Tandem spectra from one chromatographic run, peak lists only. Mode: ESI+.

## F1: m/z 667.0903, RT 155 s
165.939 89
206.139 113
331.944 91
371.968 118
373.966 85
393.970 130
413.979 119
424.161 75
441.997 83
446.664 154
475.966 88
477.010 129
477.987 155
508.161 77
540.005 75
579.911 105
581.333 111
581.785 110
581.976 121
622.031 999
623.051 146
645.297 115

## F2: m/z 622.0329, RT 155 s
186.960 31
227.954 31
267.938 59
267.985 31
269.938 36
311.959 52
314.947 32
317.031 37
333.960 32
390.801 35
393.982 33
395.966 43
396.989 45
414.953 33
435.975 71
458.992 34
476.015 79
476.982 36
496.558 39
540.008 137
558.012 72
622.032 999

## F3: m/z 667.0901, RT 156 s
331.731 82
331.964 163
393.964 97
406.985 120
416.855 63
464.922 63
475.982 63
476.257 47
476.990 54
494.084 100
507.710 58
510.947 105
522.916 120
538.741 76
540.013 195
622.026 999
622.087 71
623.021 76
623.058 61
623.097 84
626.359 69
629.852 78

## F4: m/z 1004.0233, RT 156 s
505.910 108
513.961 64
632.023 151
661.870 89
675.599 123
746.313 89
762.367 52
770.844 105
836.034 114
838.153 76
893.644 39
896.188 97
942.977 94
943.999 999
944.998 159

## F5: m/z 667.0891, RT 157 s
241.940 97
247.964 83
250.949 38
269.940 156
271.971 80
331.963 85
370.875 133
392.028 108
401.941 40
410.847 108
413.968 87
415.960 83
457.981 77
477.991 92
516.753 113
540.004 45
555.855 113
593.908 57
622.026 999
623.033 256
624.026 87
651.671 93

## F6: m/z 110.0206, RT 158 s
89.504 619
98.512 999
98.534 107

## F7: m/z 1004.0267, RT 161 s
143.049 110
228.116 56
445.657 47
533.885 58
541.380 93
658.375 61
684.769 57
702.825 98
713.938 63
746.276 44
762.059 114
809.339 83
814.760 71
818.449 62
929.644 53
943.913 80
943.991 999
945.013 178
945.090 88
946.967 67
991.678 89
999.698 270

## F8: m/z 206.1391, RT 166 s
102.052 162
160.108 61
184.964 165
206.137 999

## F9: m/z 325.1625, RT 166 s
85.105 312
141.959 417
175.112 234
216.121 280
265.257 211
285.287 267
293.127 146
305.236 166
323.151 208
325.158 999

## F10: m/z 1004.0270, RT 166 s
208.096 277
295.146 149
326.179 140
380.261 97
399.826 185
440.956 133
484.429 173
548.865 164
559.851 110
689.211 119
712.148 88
740.362 99
824.951 151
857.362 200
913.451 110
938.849 128
944.004 999
945.009 241
945.550 90
946.036 137
946.357 90
988.088 137

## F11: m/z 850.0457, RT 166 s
228.116 109
247.105 131
253.991 141
360.923 137
380.179 118
471.956 181
482.002 100
549.065 107
563.988 150
566.669 85
642.424 115
645.027 155
655.333 235
656.003 192
659.735 148
670.062 83
693.470 131
695.991 120
770.829 85
808.009 999
808.200 124
850.047 503

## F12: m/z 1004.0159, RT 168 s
139.085 194
302.055 95
321.920 95
368.684 54
448.894 130
451.931 109
571.690 84
574.880 140
600.615 54
611.862 70
741.430 155
759.609 117
785.848 64
801.831 107
848.322 101
907.585 54
943.923 109
943.998 999
945.006 305
946.005 76
958.002 87
985.013 99

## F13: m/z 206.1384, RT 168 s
143.995 152
164.997 98
171.109 115
186.969 230
187.031 221
206.141 999

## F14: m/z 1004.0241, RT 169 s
126.090 162
212.127 127
380.756 82
381.875 67
438.110 99
516.807 155
593.020 188
601.223 73
696.835 99
726.405 112
735.372 91
755.057 138
801.092 112
803.888 63
824.536 47
900.843 60
943.998 999
944.988 248
945.043 192

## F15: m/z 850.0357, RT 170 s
136.089 366
226.103 344
228.119 370
229.932 468
257.120 366
306.943 370
372.827 366
403.165 302
469.868 285
561.851 264
573.247 340
576.795 289
598.766 344
646.024 259
675.977 366
714.395 332
756.271 264
808.000 859
809.024 272
809.981 276
810.623 387
850.037 999

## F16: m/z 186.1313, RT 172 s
105.939 207
116.973 253
117.978 195
127.095 216
128.944 52
132.982 282
145.927 221
163.115 999
164.113 303
166.960 198

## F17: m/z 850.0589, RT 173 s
228.123 106
237.105 144
243.943 69
299.929 148
305.984 58
338.650 91
410.933 91
429.964 80
451.965 118
471.954 124
485.939 118
589.082 150
635.981 89
675.937 97
677.010 113
693.988 64
728.056 197
733.045 71
739.621 78
807.997 999
808.995 87
813.878 51

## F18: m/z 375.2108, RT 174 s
163.076 999
177.088 308
195.102 429
206.075 214
207.098 667
208.100 156
212.094 176
237.117 156
253.135 195
267.136 778
268.139 195
279.145 255
280.158 224
283.160 315
285.148 332
286.146 226
312.167 178
313.196 161
314.155 327
330.999 183
343.186 234
362.190 173

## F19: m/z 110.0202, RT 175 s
90.007 999
98.030 88
107.846 98
110.023 926

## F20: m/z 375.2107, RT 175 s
151.070 148
163.078 568
165.090 284
177.085 368
179.004 148
192.102 198
195.098 327
207.096 191
228.116 166
230.105 157
267.132 999
268.137 173
271.149 177
283.148 431
285.144 291
311.156 327
313.172 259
314.156 193
329.054 164
343.182 495
344.191 154
361.198 375

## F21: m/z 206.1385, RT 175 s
75.065 198
84.960 140
132.051 149
149.022 102
188.131 323
206.140 999

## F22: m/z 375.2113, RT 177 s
163.074 501
165.090 393
177.089 461
195.097 341
196.097 173
196.906 117
206.077 396
207.099 528
238.105 438
239.141 208
267.129 999
268.129 326
271.151 178
282.133 138
283.112 118
283.151 138
285.142 211
311.154 163
316.171 150
343.183 493
343.268 125
344.183 348

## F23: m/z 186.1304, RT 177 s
97.965 578
99.965 295
105.934 530
145.112 72
150.914 385
158.119 289
163.110 999
170.156 102
170.210 138
181.951 391
181.975 385

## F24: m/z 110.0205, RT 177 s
87.003 999
89.915 184
95.006 529
99.013 632
110.024 676

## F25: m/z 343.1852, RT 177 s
101.106 117
163.070 999
177.091 330
195.098 237
196.115 162
207.099 237
231.166 112
235.113 114
236.165 170
239.129 108
257.141 82
262.847 106
267.134 302
268.124 129
281.211 112
282.129 121
283.154 171
285.144 130
312.904 71
314.167 102
314.893 102
341.150 108

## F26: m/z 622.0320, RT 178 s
182.971 36
227.933 39
229.926 31
269.141 31
290.927 72
309.953 36
316.802 27
331.947 31
332.969 29
337.101 34
349.966 44
352.035 35
356.949 28
360.312 34
393.979 27
413.978 51
475.994 29
477.997 43
540.017 145
558.018 37
599.302 28
622.030 999

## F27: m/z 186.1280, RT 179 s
101.040 131
118.942 237
126.965 242
143.997 237
144.986 54
145.091 173
145.107 391
146.095 270
157.981 134
163.117 999
164.116 324
168.097 314
176.950 93
181.952 229

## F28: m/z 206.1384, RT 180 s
139.986 89
187.086 331
189.128 200
206.142 999

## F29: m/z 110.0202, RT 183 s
77.998 256
82.997 282
87.020 117
90.032 55
99.018 334
110.022 999

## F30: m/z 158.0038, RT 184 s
106.994 331
116.975 475
117.956 176
125.002 371
152.999 222
158.001 999

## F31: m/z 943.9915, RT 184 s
170.079 74
244.090 95
361.904 42
444.100 91
590.022 110
623.256 126
660.965 54
690.675 62
746.997 60
752.189 29
785.991 49
804.582 45
818.881 76
825.851 99
829.969 56
850.729 90
866.954 49
892.461 29
943.986 999

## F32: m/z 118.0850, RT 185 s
102.055 207
118.087 999

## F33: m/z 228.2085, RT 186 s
183.147 999
184.153 444
186.958 550
204.967 427

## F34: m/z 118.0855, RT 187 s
92.002 99
110.009 107
118.086 999

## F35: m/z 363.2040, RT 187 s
89.057 254
163.070 999
165.093 319
187.120 121
205.155 206
207.100 395
210.114 158
225.120 308
226.116 279
239.143 175
241.137 198
269.135 215
271.142 274
290.100 271
301.157 223
317.186 237
328.960 310
329.010 138
331.113 237
331.173 426
337.927 186
342.044 152

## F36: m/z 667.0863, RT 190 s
227.933 123
280.904 146
310.953 148
340.942 142
351.961 87
366.010 119
404.057 155
413.214 155
414.149 182
414.983 178
420.027 185
444.740 72
475.962 108
496.862 108
548.928 106
577.772 74
620.652 106
622.030 999
622.094 110
623.032 346
629.365 91
665.329 168

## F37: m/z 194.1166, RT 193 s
135.048 480
136.858 53
149.028 56
153.062 68
170.984 190
194.115 999

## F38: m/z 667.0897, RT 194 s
185.117 99
191.960 69
229.917 100
289.950 69
321.004 89
389.988 116
410.128 103
414.978 85
434.964 94
454.838 130
536.494 85
558.005 89
568.882 84
597.128 85
605.200 92
608.984 70
610.769 92
622.030 999
623.023 271
626.688 67
634.089 104
664.388 122

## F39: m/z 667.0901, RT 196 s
192.080 84
269.993 85
330.927 109
332.855 54
333.946 67
374.942 80
385.212 69
389.162 70
463.951 93
479.008 109
480.118 63
524.198 64
529.684 57
540.012 110
541.089 58
582.982 59
603.018 59
622.021 999
623.023 182
633.367 59
642.015 101
646.421 67

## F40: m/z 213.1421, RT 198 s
127.033 231
130.044 209
131.926 178
132.902 110
146.045 169
188.031 231
193.958 175
194.091 195
195.130 367
197.150 48
213.139 999

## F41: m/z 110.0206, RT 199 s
87.003 136
98.511 999
98.698 36
99.014 230
100.345 23

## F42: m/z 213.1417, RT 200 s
141.983 139
155.097 123
167.094 89
173.955 110
178.043 109
195.130 179
197.107 188
213.142 999

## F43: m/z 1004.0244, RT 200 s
82.945 236
227.803 196
268.160 257
334.409 277
401.777 200
516.085 200
518.924 212
593.804 228
654.024 355
654.335 302
672.770 232
691.842 228
877.678 184
882.724 285
888.511 179
895.881 261
897.697 322
937.914 179
938.530 175
943.974 999
944.091 481
944.995 669

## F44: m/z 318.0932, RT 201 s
116.078 204
151.094 157
163.075 131
164.076 55
166.031 170
167.014 178
184.045 185
187.021 187
188.055 134
216.048 999
217.051 257
225.087 121
241.127 83
244.061 119
246.058 874
248.026 108
258.058 100
274.935 199
277.213 108
287.096 138
318.098 331

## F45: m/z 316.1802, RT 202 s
116.961 55
163.073 870
164.077 114
165.185 83
166.100 76
167.017 67
177.087 267
207.098 136
209.109 87
216.053 35
226.048 91
235.164 58
236.879 46
239.125 999
240.125 312
241.129 99
246.055 60
264.068 80
269.177 73
283.155 48

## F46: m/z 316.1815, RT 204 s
145.117 36
149.057 48
163.073 999
164.072 166
172.050 64
177.095 46
178.092 38
207.097 152
209.116 131
216.048 43
223.096 75
225.115 29
239.126 993
240.130 114
240.172 40
274.090 92
276.991 28
282.027 51
283.142 38
285.176 57
296.996 36
316.183 46

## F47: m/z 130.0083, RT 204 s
128.949 500
129.103 568
130.005 999
130.033 164

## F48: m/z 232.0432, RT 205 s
103.054 213
104.062 469
121.067 186
131.063 513
154.987 287
158.115 273
166.996 270
167.018 729
167.060 44
176.894 91
187.023 334
209.034 267
212.038 425
213.126 172
214.097 324
230.050 999
232.041 638

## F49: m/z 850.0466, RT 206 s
155.982 155
267.014 243
319.938 123
422.988 155
481.128 187
488.093 107
528.889 190
603.734 182
619.107 139
634.743 134
641.027 120
650.320 251
676.052 219
695.982 150
716.878 163
780.440 142
803.922 110
808.007 999
809.986 131
811.983 174
848.436 120
850.052 435

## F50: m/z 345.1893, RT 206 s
163.074 520
164.092 79
177.087 690
178.094 84
193.089 41
200.936 52
205.241 22
207.098 999
208.098 182
209.112 118
220.987 81
239.124 544
253.137 64
259.246 70
269.139 330
271.141 39
279.848 61
283.151 207
284.159 80
301.160 47
335.026 53
345.187 46

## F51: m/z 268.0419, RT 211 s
163.100 67
163.148 34
167.076 131
173.117 145
191.104 155
211.201 102
268.043 999

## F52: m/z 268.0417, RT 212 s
80.952 106
145.102 88
163.073 96
229.213 90
268.042 999

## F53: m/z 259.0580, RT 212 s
132.996 135
218.965 77
236.947 97
241.022 74
257.052 69
257.256 74
259.055 999

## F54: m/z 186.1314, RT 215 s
97.099 107
101.964 108
127.093 255
132.938 87
140.072 52
143.997 54
145.106 219
158.116 106
161.969 89
163.115 999
164.129 79
168.102 94
169.098 121
181.127 96

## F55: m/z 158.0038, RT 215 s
106.987 669
116.965 272
125.004 591
158.004 999

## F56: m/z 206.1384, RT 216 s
116.005 89
170.121 102
175.107 93
178.124 139
184.076 121
188.124 111
206.138 999

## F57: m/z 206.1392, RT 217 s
166.958 749
170.114 999
188.032 624
197.070 162

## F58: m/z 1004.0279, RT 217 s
294.840 105
356.067 134
445.204 150
454.712 150
462.700 229
598.800 134
604.760 293
673.594 148
775.414 153
813.622 137
861.946 169
871.954 74
875.929 124
943.862 166
943.991 999
944.062 153
945.011 274
945.872 63
946.166 119
946.699 127
947.058 119
961.246 132

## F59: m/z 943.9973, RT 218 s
241.883 56
431.309 70
507.975 156
531.728 89
600.650 33
609.830 80
644.045 101
661.092 76
723.147 103
769.792 94
771.590 108
795.580 112
819.684 47
830.960 70
832.782 50
834.052 73
844.999 47
868.118 148
892.197 148
943.991 999

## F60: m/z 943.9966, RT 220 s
143.051 152
145.086 84
299.180 32
380.021 133
414.954 74
481.930 70
530.083 82
544.968 139
579.954 99
582.832 124
607.677 95
653.371 74
681.916 61
691.821 89
736.133 133
780.737 74
890.877 53
943.986 999

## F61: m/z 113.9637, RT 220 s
113.076 223
113.965 201
114.008 77
114.091 999

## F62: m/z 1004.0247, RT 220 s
520.728 77
583.498 115
601.323 96
602.835 88
622.841 104
647.142 72
647.919 77
651.070 139
654.823 110
659.127 70
667.580 88
700.730 94
701.850 72
707.993 77
710.568 85
747.169 89
784.992 83
944.004 999
945.018 177
945.839 105
945.994 155
946.047 128

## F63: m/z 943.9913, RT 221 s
166.042 207
295.106 142
462.907 193
487.868 196
491.088 196
493.964 264
573.834 245
597.078 152
649.045 174
747.857 65
790.480 215
812.047 133
847.898 171
859.173 177
891.529 122
900.948 131
916.072 152
918.408 201
924.438 139
935.946 128
942.110 95
943.982 999

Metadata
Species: Homo sapiens
MS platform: maXis
Method: C18 reverse phase, ESI positive, maXis
Extract: methanol-water (4:1)
Material: saliva
Dentition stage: Primary
Clinical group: healthy, caries free
Project: Children Saliva
